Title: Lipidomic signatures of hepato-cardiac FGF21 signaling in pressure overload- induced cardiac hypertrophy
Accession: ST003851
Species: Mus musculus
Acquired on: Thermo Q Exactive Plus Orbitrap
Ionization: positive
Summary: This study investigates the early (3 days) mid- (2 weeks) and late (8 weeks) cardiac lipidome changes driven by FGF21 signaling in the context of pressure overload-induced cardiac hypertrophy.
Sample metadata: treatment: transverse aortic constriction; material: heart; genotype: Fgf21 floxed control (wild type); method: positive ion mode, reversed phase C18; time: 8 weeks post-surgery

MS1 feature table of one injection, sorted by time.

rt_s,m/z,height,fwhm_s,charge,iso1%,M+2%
853,265.166,6.0e5,20,-,-,-
855,236.187,1.2e6,94,-,-,-
855,253.210,8.9e5,103,-,-,-
855,304.202,7.8e5,47,-,-,-
855,256.191,7.7e5,45,-,-,-
855,244.202,7.2e5,20,-,-,-
855,284.212,7.1e5,29,-,-,-
855,571.415,7.1e5,32,-,-,-
855,202.180,6.8e5,47,-,-,-
855,268.238,6.5e5,59,-,-,-
855,242.206,6.4e5,69,-,-,-
855,193.153,6.3e5,11,-,-,-
855,256.166,6.0e5,29,-,-,-
857,236.140,5.5e5,13,-,-,-
862,208.170,6.9e5,327,-,-,-
862,155.155,6.4e5,69,-,-,-
864,265.166,6.1e5,16,-,-,-
867,237.124,8.4e5,266,-,-,-
867,213.124,8.0e5,97,-,-,-
867,163.087,6.6e5,29,-,-,-
869,162.113,1.3e6,41,-,-,-
869,224.184,9.1e5,322,-,-,-
869,185.201,7.0e5,65,-,-,-
869,284.197,6.6e5,21,-,-,-
869,259.165,5.8e5,48,-,-,-
871,193.145,8.8e5,383,-,-,-
871,173.129,8.1e5,410,-,-,-
871,159.113,6.9e5,38,-,-,-
871,171.113,6.8e5,29,-,-,-
875,222.150,1.2e6,634,-,-,-
875,262.155,9.7e5,85,-,-,-
875,272.176,8.5e5,36,-,-,-
875,243.186,8.0e5,103,-,-,-
875,262.203,7.9e5,50,-,-,-
875,228.134,7.8e5,72,-,-,-
875,310.224,6.7e5,25,-,-,-
875,188.165,6.7e5,27,-,-,-
876,279.182,9.7e5,48,-,-,-
876,283.238,9.4e5,137,-,-,-
876,209.176,8.9e5,335,-,-,-
876,304.202,8.8e5,36,-,-,-
876,266.198,8.8e5,483,-,-,-
876,335.244,8.6e5,59,-,-,-
876,255.182,8.1e5,38,-,-,-
882,793.573,6.2e5,29,-,-,-
883,155.155,6.0e5,16,-,-,-
885,170.137,6.5e5,11,-,-,-
885,291.237,5.9e5,20,-,-,-
889,313.212,6.0e5,11,-,-,-
891,800.725,8.8e5,25,-,-,-
891,245.194,8.1e5,93,-,-,-
891,202.180,7.2e5,18,-,-,-
893,257.150,6.3e5,16,-,-,-
894,183.121,8.0e5,356,-,-,-
894,188.165,7.6e5,18,-,-,-
894,200.184,7.1e5,362,-,-,-
894,276.226,6.4e5,20,-,-,-
894,197.184,6.2e5,11,-,-,-
894,280.238,5.7e5,14,-,-,-
898,310.224,6.7e5,13,-,-,-
898,185.201,6.4e5,22,-,-,-
900,212.148,7.5e5,246,-,-,-
901,275.187,7.5e5,103,-,-,-
903,152.144,7.2e5,25,-,-,-
903,284.252,5.8e5,11,-,-,-
905,162.112,1.3e6,32,-,-,-
907,157.097,6.5e5,13,-,-,-
909,236.140,6.2e5,29,-,-,-
911,252.179,7.7e5,29,-,-,-
911,152.127,6.5e5,29,-,-,-
912,281.222,8.6e5,154,-,-,-
912,208.153,8.0e5,174,-,-,-
912,163.087,7.5e5,40,-,-,-
912,193.097,6.9e5,38,-,-,-
912,224.187,6.7e5,11,-,-,-
912,197.201,6.6e5,20,-,-,-
914,157.170,7.4e5,59,-,-,-
918,213.168,7.9e5,221,-,-,-
920,160.097,6.6e5,11,-,-,-
921,396.332,8.1e5,67,-,-,-
921,307.249,7.7e5,58,-,-,-
921,242.150,7.1e5,20,-,-,-
923,209.184,1.1e6,251,-,-,-
923,255.182,1.0e6,80,-,-,-
923,293.245,8.3e5,52,-,-,-
923,216.134,7.9e5,11,-,-,-
923,291.237,6.8e5,13,-,-,-
925,800.725,1.2e6,39,-,-,-
925,340.394,1.0e6,111,-,-,-
925,181.170,9.9e5,598,-,-,-
925,331.249,9.1e5,58,-,-,-
925,276.226,8.8e5,29,-,-,-
925,284.212,8.5e5,44,-,-,-
925,208.170,7.7e5,31,-,-,-
925,236.212,7.5e5,43,-,-,-
925,313.212,7.5e5,20,-,-,-
927,154.142,9.1e5,21,-,-,-
927,220.133,8.3e5,372,-,-,-
927,310.224,7.6e5,13,-,-,-
927,173.108,7.4e5,25,-,-,-
932,237.124,8.9e5,54,-,-,-
932,262.203,8.1e5,13,-,-,-
932,185.201,7.7e5,7,-,-,-
934,573.441,9.5e5,318,-,-,-
934,793.573,8.3e5,30,-,-,-
936,157.170,7.9e5,25,-,-,-
937,236.187,1.3e6,182,-,-,-
937,321.254,9.1e5,94,-,-,-
939,319.261,1.3e6,270,-,-,-
939,238.107,1.2e6,312,-,-,-
939,224.184,1.2e6,145,-,-,-
939,228.179,1.1e6,354,-,-,-
939,396.332,8.4e5,21,-,-,-
939,279.182,8.3e5,85,-,-,-
939,924.648,8.2e5,16,-,-,-
941,238.203,1.2e6,554,-,-,-
941,285.334,1.1e6,159,-,-,-
941,304.202,9.5e5,135,-,-,-
941,300.207,9.4e5,329,-,-,-
941,291.237,7.4e5,28,-,-,-
943,974.819,1.3e6,11,-,-,-
945,749.546,8.8e5,112,-,-,-
948,254.150,9.3e5,157,-,-,-
948,285.181,7.9e5,19,-,-,-
948,173.108,6.9e5,9,-,-,-
952,238.144,9.1e5,605,-,-,-
952,187.123,8.0e5,117,-,-,-
953,275.175,7.4e5,41,-,-,-
955,207.161,1.2e6,368,-,-,-
955,617.467,1.0e6,356,-,-,-
955,216.135,7.9e5,14,-,-,-
957,705.520,1.0e6,354,-,-,-
957,159.113,7.5e5,50,-,-,-
957,170.129,6.8e5,21,-,-,-
961,188.165,6.4e5,7,-,-,-
969,256.191,7.0e5,13,-,-,-
971,157.170,8.6e5,112,-,-,-
971,396.332,7.3e5,23,-,-,-
971,197.202,6.6e5,29,-,-,-
971,157.097,6.2e5,18,-,-,-
971,256.166,6.0e5,13,-,-,-
973,295.249,6.3e5,16,-,-,-
975,275.176,7.4e5,18,-,-,-
980,242.150,7.9e5,21,-,-,-
982,214.119,7.1e5,20,-,-,-
984,151.112,6.6e5,16,-,-,-
985,313.212,6.6e5,19,-,-,-
989,173.108,7.4e5,71,-,-,-
991,310.213,6.2e5,25,-,-,-
993,295.249,6.2e5,11,-,-,-
996,284.197,7.7e5,28,-,-,-
996,185.201,6.7e5,26,-,-,-
996,197.184,6.7e5,32,-,-,-
998,224.187,7.7e5,21,-,-,-
998,256.166,7.1e5,11,-,-,-
1000,315.254,6.7e5,14,-,-,-
1001,228.134,1.0e6,147,-,-,-
1001,297.229,7.2e5,53,-,-,-
1003,702.624,6.5e5,14,-,-,-
1005,183.157,6.8e5,39,-,-,-
1007,275.258,1.2e6,640,-,-,-
1007,170.137,9.4e5,69,-,-,-
1007,193.161,7.1e5,12,-,-,-
1007,188.165,7.0e5,35,-,-,-
1010,262.203,8.0e5,92,-,-,-
1010,305.245,7.5e5,12,-,-,-
1010,157.097,6.0e5,30,-,-,-
1014,236.195,6.9e5,34,-,-,-
1016,242.150,7.3e5,12,-,-,-
1016,280.221,7.3e5,25,-,-,-
1017,308.197,7.5e5,32,-,-,-
1017,259.165,6.9e5,14,-,-,-
1019,296.245,7.6e5,34,-,-,-
1019,236.212,7.3e5,55,-,-,-
1021,293.246,6.1e5,19,-,-,-
1025,257.150,7.0e5,36,-,-,-
1026,348.295,7.1e5,18,-,-,-
1026,270.181,6.4e5,18,-,-,-
1028,313.212,7.7e5,32,-,-,-
1030,305.222,7.1e5,25,-,-,-
1030,193.161,6.8e5,16,-,-,-
1030,265.166,6.5e5,27,-,-,-
1030,171.158,6.2e5,16,-,-,-
1033,275.176,7.3e5,44,-,-,-
1033,205.162,6.0e5,14,-,-,-
1035,159.113,6.8e5,16,-,-,-
1037,284.197,7.8e5,66,-,-,-
1039,236.140,7.3e5,21,-,-,-
1039,211.156,6.1e5,34,-,-,-
1039,163.108,5.9e5,11,-,-,-
1041,310.213,6.7e5,39,-,-,-
1042,291.237,6.6e5,14,-,-,-
1044,160.097,7.7e5,110,-,-,-
1044,168.122,7.0e5,55,-,-,-
1044,264.215,6.8e5,23,-,-,-
1046,305.245,7.0e5,25,-,-,-
1046,340.394,6.5e5,23,-,-,-
1048,242.150,6.6e5,26,-,-,-
1049,236.195,6.5e5,18,-,-,-
1049,159.121,6.4e5,27,-,-,-
